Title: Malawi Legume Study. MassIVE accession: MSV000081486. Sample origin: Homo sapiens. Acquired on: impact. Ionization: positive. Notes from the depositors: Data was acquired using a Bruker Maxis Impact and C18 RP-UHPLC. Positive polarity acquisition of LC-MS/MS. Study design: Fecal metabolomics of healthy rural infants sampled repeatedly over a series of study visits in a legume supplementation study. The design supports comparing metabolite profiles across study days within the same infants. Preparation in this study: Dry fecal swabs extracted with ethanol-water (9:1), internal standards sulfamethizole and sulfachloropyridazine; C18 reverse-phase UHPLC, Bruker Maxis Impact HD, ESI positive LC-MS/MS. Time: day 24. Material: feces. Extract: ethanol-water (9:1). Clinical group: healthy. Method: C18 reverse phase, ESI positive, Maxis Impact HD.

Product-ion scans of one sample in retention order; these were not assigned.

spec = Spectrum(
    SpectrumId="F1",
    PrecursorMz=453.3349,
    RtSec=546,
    ions={184.8929: 24, 187.0378: 625, 188.0417: 76, 205.0474: 26, 413.3979: 21, 436.4114: 54, 451.1939: 19, 451.3718: 18, 451.4135: 33, 453.3335: 1000}
)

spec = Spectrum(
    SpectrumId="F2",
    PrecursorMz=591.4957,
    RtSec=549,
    ions={307.2247: 34, 309.2494: 57, 323.2554: 89, 532.4786: 42, 588.5524: 258, 589.3606: 52, 589.4127: 36, 589.4792: 257, 589.5430: 47, 591.4976: 1000}
)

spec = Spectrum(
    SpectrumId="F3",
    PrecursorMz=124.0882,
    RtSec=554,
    ions={83.0607: 25, 84.0544: 7, 92.9468: 6, 96.8747: 8, 124.0871: 1000}
)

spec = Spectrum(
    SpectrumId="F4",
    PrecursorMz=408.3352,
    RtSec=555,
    ions={83.0399: 185, 83.0844: 185, 97.0988: 185, 173.1016: 185, 177.0828: 217, 209.0896: 223, 305.1637: 146, 406.1774: 191, 406.3272: 356, 408.3311: 1000}
)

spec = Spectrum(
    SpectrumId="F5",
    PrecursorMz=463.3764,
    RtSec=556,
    ions={90.9779: 93, 158.9660: 60, 226.9492: 181, 252.8743: 69, 333.2873: 53, 351.1948: 49, 360.7440: 47, 443.3458: 51, 461.3520: 99, 463.3805: 1000}
)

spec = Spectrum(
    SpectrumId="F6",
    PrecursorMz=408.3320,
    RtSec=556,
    ions={97.0667: 717, 109.0650: 293, 137.1379: 344, 169.8067: 283, 213.1598: 303, 237.1068: 526, 275.1304: 303, 279.3229: 283, 344.0417: 293, 408.3330: 1000}
)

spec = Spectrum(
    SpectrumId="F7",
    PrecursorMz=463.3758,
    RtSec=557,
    ions={90.9793: 198, 162.9017: 73, 169.0375: 107, 181.0850: 73, 226.9512: 300, 252.8752: 89, 254.1052: 73, 383.2940: 78, 461.3468: 81, 463.3782: 1000}
)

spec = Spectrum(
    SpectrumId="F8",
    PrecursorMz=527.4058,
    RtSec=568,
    ions={245.1507: 231, 246.1538: 103, 250.2520: 234, 251.2552: 75, 264.2687: 145, 327.2274: 537, 328.2320: 75, 506.4936: 233, 507.4953: 125, 527.4073: 1000}
)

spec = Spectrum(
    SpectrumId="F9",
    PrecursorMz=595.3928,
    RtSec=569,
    ions={245.1509: 235, 327.2247: 228, 527.4037: 1000, 528.4068: 369, 529.4177: 84, 592.4863: 164, 592.5286: 328, 593.4951: 96, 593.5314: 127, 595.3936: 162}
)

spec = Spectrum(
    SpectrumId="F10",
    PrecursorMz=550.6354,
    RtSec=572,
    ions={296.3298: 16, 298.3476: 122, 299.3513: 33, 312.2398: 15, 325.2108: 15, 326.2097: 14, 482.4649: 17, 532.5002: 23, 548.5020: 44, 550.6293: 1000}
)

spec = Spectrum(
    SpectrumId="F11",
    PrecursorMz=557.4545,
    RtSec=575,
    ions={137.1361: 33, 313.2763: 50, 511.4251: 57, 554.3749: 53, 554.4099: 35, 554.8704: 43, 555.2817: 35, 555.3618: 49, 555.4569: 43, 557.4517: 1000}
)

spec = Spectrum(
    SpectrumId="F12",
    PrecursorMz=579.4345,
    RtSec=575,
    ions={193.1355: 130, 299.1968: 552, 325.2090: 370, 326.1972: 92, 326.3818: 90, 453.4243: 108, 454.4278: 184, 576.4686: 280, 577.4724: 310, 579.4352: 1000}
)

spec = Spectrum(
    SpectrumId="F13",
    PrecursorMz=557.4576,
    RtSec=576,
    ions={89.0580: 41, 137.0612: 44, 179.1313: 44, 226.9512: 50, 326.2150: 62, 555.3638: 60, 555.4032: 51, 555.4944: 47, 555.5443: 45, 557.4532: 1000}
)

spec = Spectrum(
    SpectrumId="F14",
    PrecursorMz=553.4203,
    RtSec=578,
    ions={273.1799: 35, 298.3446: 63, 299.3590: 59, 325.2073: 84, 534.5175: 26, 550.5212: 39, 550.6290: 1000, 551.5524: 27, 551.6341: 583, 553.4266: 161}
)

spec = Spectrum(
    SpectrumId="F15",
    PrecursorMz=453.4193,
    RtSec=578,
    ions={80.9478: 66, 158.0281: 61, 235.1316: 81, 237.1204: 68, 377.8226: 63, 436.4142: 96, 451.2150: 111, 451.2648: 133, 451.3864: 73, 453.4222: 1000}
)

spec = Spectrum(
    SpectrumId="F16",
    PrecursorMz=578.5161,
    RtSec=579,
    ions={193.1379: 216, 299.2010: 225, 325.2112: 395, 436.3991: 339, 453.4214: 576, 575.3716: 137, 575.4180: 211, 576.4203: 184, 576.5002: 222, 578.5083: 1000}
)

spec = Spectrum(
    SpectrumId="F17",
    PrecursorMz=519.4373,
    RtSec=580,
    ions={117.9577: 193, 158.9679: 280, 190.9133: 313, 195.9700: 220, 252.2733: 320, 264.2669: 1000, 479.0387: 200, 516.3590: 280, 517.3544: 606, 519.4296: 480}
)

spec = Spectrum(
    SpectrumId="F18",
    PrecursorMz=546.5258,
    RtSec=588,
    ions={247.2483: 81, 249.2301: 83, 258.1582: 78, 264.2683: 1000, 265.2707: 394, 282.2874: 189, 298.3492: 198, 528.5219: 244, 529.5198: 99, 546.5215: 548}
)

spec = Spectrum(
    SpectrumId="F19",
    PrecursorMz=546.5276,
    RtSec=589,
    ions={81.0288: 96, 90.9773: 106, 115.1404: 92, 263.2371: 106, 264.2682: 1000, 265.2690: 106, 283.2902: 201, 298.3519: 195, 543.5356: 106, 546.5320: 601}
)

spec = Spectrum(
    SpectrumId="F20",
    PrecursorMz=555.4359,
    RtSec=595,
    ions={273.1790: 177, 282.2792: 160, 327.2281: 388, 531.3538: 163, 534.5222: 136, 552.6329: 539, 553.3464: 198, 553.3724: 166, 553.4238: 151, 555.4345: 1000}
)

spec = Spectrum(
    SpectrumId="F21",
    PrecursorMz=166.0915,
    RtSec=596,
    ions={80.9481: 35, 83.0598: 23, 84.0462: 64, 106.0492: 41, 123.0761: 30, 123.0931: 28, 124.0877: 1000, 125.0807: 90, 148.0868: 107, 149.0965: 37}
)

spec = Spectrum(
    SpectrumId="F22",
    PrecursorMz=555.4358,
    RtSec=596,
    ions={90.9739: 80, 264.2660: 102, 273.1831: 295, 327.2267: 567, 328.2288: 91, 534.5174: 150, 552.6352: 241, 553.3506: 228, 553.6268: 106, 555.4352: 1000}
)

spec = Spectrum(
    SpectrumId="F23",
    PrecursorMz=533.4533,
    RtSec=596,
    ions={158.9656: 181, 184.2069: 68, 226.9505: 134, 264.2674: 76, 282.2734: 80, 323.1254: 95, 531.3540: 70, 531.3906: 74, 531.4803: 68, 533.4512: 1000}
)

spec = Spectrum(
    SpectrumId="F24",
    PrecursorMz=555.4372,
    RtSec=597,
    ions={264.2708: 84, 273.1812: 205, 299.1979: 46, 327.2287: 251, 328.2350: 73, 534.5284: 46, 552.6314: 135, 553.3498: 62, 553.8549: 48, 555.4373: 1000}
)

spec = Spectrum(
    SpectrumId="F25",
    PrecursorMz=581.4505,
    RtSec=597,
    ions={101.0730: 161, 255.2289: 140, 299.1951: 473, 327.2264: 1000, 328.2334: 195, 507.9080: 134, 578.4933: 281, 578.6520: 291, 579.6730: 226, 581.4503: 801}
)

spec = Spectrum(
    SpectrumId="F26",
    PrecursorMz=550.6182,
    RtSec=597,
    ions={264.2650: 316, 273.1805: 407, 282.2828: 169, 298.3507: 1000, 299.3544: 160, 327.2267: 381, 365.2047: 121, 386.7716: 130, 534.5281: 424, 535.5292: 114}
)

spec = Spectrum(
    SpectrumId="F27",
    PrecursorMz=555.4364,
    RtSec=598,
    ions={264.2656: 49, 265.2691: 34, 273.1813: 153, 274.1905: 37, 301.2121: 53, 327.2283: 221, 328.2328: 86, 534.5294: 69, 552.6367: 70, 555.4354: 1000}
)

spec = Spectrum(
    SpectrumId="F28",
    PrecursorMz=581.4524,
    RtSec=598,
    ions={87.0398: 72, 299.1963: 612, 300.2021: 89, 327.2260: 332, 328.2353: 164, 564.5303: 119, 578.4022: 109, 578.6647: 192, 579.6604: 105, 581.4508: 1000}
)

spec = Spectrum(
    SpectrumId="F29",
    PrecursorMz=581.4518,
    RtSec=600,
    ions={236.2393: 52, 264.2529: 51, 299.1963: 729, 300.1935: 135, 327.1915: 56, 327.2276: 509, 328.2301: 71, 578.6599: 145, 579.6555: 93, 581.4510: 1000}
)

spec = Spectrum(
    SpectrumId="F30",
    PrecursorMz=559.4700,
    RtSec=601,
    ions={274.1895: 13, 277.2154: 11, 301.2072: 10, 327.2292: 23, 328.2335: 18, 556.4416: 134, 557.3617: 11, 557.4438: 43, 557.5016: 19, 559.4692: 1000}
)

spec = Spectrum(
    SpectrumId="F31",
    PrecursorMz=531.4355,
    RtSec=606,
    ions={123.0364: 47, 158.9650: 51, 205.0862: 54, 226.9513: 204, 264.2828: 51, 283.2735: 68, 326.9478: 49, 445.3182: 49, 463.1986: 57, 531.4366: 1000}
)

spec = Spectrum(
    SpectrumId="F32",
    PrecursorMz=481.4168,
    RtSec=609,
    ions={222.9834: 71, 225.0791: 79, 238.2221: 85, 275.2150: 79, 295.1573: 74, 345.2364: 68, 364.8885: 99, 413.2051: 79, 479.4375: 277, 481.4146: 1000}
)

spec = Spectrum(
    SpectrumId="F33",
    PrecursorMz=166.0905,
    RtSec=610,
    ions={83.0613: 40, 84.0544: 125, 85.0456: 26, 104.9920: 29, 111.0663: 39, 124.0873: 1000, 125.0737: 82, 126.0897: 43, 136.0971: 71, 148.0927: 29}
)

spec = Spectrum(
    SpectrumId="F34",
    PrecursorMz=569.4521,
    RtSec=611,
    ions={266.2827: 119, 287.1976: 255, 327.1342: 98, 327.2247: 385, 362.9269: 110, 548.5379: 333, 549.5496: 105, 566.5480: 338, 567.5538: 145, 569.4526: 1000}
)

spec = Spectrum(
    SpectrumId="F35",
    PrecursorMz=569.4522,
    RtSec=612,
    ions={284.2965: 164, 287.1982: 120, 327.2264: 574, 328.2298: 92, 548.5421: 241, 549.5480: 73, 566.4997: 59, 566.5587: 152, 567.5659: 86, 569.4536: 1000}
)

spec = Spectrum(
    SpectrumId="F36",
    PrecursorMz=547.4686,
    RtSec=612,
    ions={185.0330: 57, 229.1088: 59, 238.9718: 59, 298.3495: 372, 299.3626: 98, 540.0427: 64, 545.3710: 91, 545.3967: 84, 545.4864: 72, 547.4716: 1000}
)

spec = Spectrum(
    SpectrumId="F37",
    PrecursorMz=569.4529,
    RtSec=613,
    ions={226.9487: 47, 284.2962: 87, 287.1981: 186, 327.2272: 345, 328.2344: 84, 548.5345: 105, 549.5505: 73, 566.5553: 92, 567.5620: 50, 569.4512: 1000}
)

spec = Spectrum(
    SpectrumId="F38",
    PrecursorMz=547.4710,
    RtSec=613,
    ions={175.9680: 66, 282.2799: 66, 296.3408: 84, 298.3510: 242, 299.3491: 82, 316.9716: 81, 431.8664: 93, 545.3774: 121, 545.4497: 66, 547.4717: 1000}
)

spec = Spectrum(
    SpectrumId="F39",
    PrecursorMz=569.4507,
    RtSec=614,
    ions={287.1953: 98, 288.1951: 86, 327.2290: 237, 362.9236: 104, 548.5538: 87, 566.5518: 77, 566.5754: 81, 567.3697: 64, 567.5476: 55, 569.4539: 1000}
)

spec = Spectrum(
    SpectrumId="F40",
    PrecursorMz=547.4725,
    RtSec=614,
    ions={209.0787: 73, 243.9451: 78, 298.3475: 514, 335.0400: 86, 411.1881: 89, 530.4554: 75, 544.4039: 73, 545.3601: 124, 545.4056: 99, 547.4691: 1000}
)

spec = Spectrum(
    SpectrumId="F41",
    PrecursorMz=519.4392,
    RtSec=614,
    ions={90.9776: 158, 169.0254: 94, 228.9588: 91, 349.0677: 106, 434.9587: 149, 516.3551: 122, 517.2648: 176, 517.3301: 152, 517.4531: 103, 519.4371: 1000}
)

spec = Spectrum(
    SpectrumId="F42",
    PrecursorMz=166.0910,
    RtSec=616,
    ions={82.0243: 32, 84.0426: 23, 109.0553: 40, 124.0863: 1000, 125.0796: 90, 139.0866: 23, 147.9062: 28, 147.9529: 24, 148.0891: 36}
)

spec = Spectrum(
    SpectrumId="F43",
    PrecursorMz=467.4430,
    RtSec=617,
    ions={101.0716: 84, 158.9702: 87, 180.0770: 81, 283.2790: 130, 302.0122: 102, 384.9578: 93, 391.2048: 102, 421.3223: 87, 465.2454: 93, 467.4371: 1000}
)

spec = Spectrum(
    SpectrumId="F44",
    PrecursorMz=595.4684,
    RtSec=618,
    ions={226.9534: 132, 311.2982: 175, 313.2036: 111, 314.2156: 126, 323.1508: 76, 327.2280: 361, 393.1793: 82, 555.4492: 82, 593.3485: 82, 595.4672: 1000}
)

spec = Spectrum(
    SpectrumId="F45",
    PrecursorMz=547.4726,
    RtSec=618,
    ions={87.0956: 111, 163.9210: 103, 296.3239: 88, 298.3466: 674, 317.8832: 150, 345.2411: 97, 378.3190: 85, 508.9487: 91, 545.4653: 117, 547.4688: 1000}
)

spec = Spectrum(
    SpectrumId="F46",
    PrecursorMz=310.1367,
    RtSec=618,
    ions={107.9694: 1000, 135.1093: 821, 184.8889: 821, 194.9364: 893, 242.8404: 643, 243.1075: 714, 268.3007: 750, 270.2866: 679, 308.2024: 965, 308.3132: 929}
)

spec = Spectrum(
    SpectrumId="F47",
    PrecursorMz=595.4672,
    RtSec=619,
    ions={90.9784: 173, 226.9509: 208, 312.3180: 160, 313.1552: 134, 313.2076: 476, 314.2208: 127, 327.2282: 476, 328.2328: 222, 592.5123: 143, 595.4659: 1000}
)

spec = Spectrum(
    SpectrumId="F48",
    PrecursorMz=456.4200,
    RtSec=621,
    ions={138.1336: 142, 159.1175: 86, 184.1304: 89, 328.2691: 99, 337.9887: 113, 400.9718: 83, 409.9959: 103, 453.3555: 132, 453.4188: 99, 456.4207: 1000}
)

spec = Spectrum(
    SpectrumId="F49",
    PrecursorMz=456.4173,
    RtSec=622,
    ions={147.1141: 38, 243.8566: 52, 315.1661: 65, 315.3145: 43, 369.3485: 40, 390.9971: 40, 436.4156: 139, 453.4359: 42, 453.4854: 87, 456.4203: 1000}
)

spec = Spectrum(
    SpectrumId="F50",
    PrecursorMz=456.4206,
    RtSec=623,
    ions={85.0305: 76, 137.1319: 97, 219.2145: 84, 254.2676: 102, 281.1375: 80, 318.9941: 74, 412.2924: 67, 431.0300: 58, 453.4788: 71, 456.4195: 1000}
)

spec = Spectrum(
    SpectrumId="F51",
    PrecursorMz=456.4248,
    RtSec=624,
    ions={107.9660: 46, 197.0760: 42, 207.9588: 42, 275.2781: 44, 290.9905: 42, 311.1419: 56, 440.3292: 58, 453.4155: 98, 453.4955: 122, 456.4203: 1000}
)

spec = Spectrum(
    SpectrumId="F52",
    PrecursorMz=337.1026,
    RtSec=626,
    ions={83.0869: 21, 101.0622: 21, 133.1030: 25, 135.0086: 24, 179.0535: 21, 271.0844: 20, 286.1754: 25, 290.1471: 20, 335.2182: 30, 337.1063: 1000}
)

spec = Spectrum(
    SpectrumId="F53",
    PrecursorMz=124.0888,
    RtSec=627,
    ions={75.9398: 13, 83.0590: 46, 84.0410: 6, 118.9530: 5, 124.0874: 1000}
)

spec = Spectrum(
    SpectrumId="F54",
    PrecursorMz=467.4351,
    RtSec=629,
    ions={90.9765: 34, 133.0996: 35, 181.0830: 40, 191.1807: 37, 339.2784: 43, 464.4097: 40, 465.2427: 32, 465.2769: 45, 465.4003: 36, 467.4369: 1000}
)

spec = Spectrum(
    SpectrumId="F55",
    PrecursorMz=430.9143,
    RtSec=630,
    ions={85.1002: 72, 90.9775: 232, 158.9650: 316, 163.1073: 64, 177.0191: 67, 226.9526: 1000, 294.9416: 77, 327.1820: 64, 428.3055: 67, 429.2733: 133}
)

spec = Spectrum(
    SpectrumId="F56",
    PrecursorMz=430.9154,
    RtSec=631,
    ions={90.9772: 135, 133.1155: 86, 135.0073: 72, 158.9660: 209, 159.9635: 70, 226.9522: 1000, 294.1753: 68, 428.3097: 93, 429.2831: 146, 429.3222: 99}
)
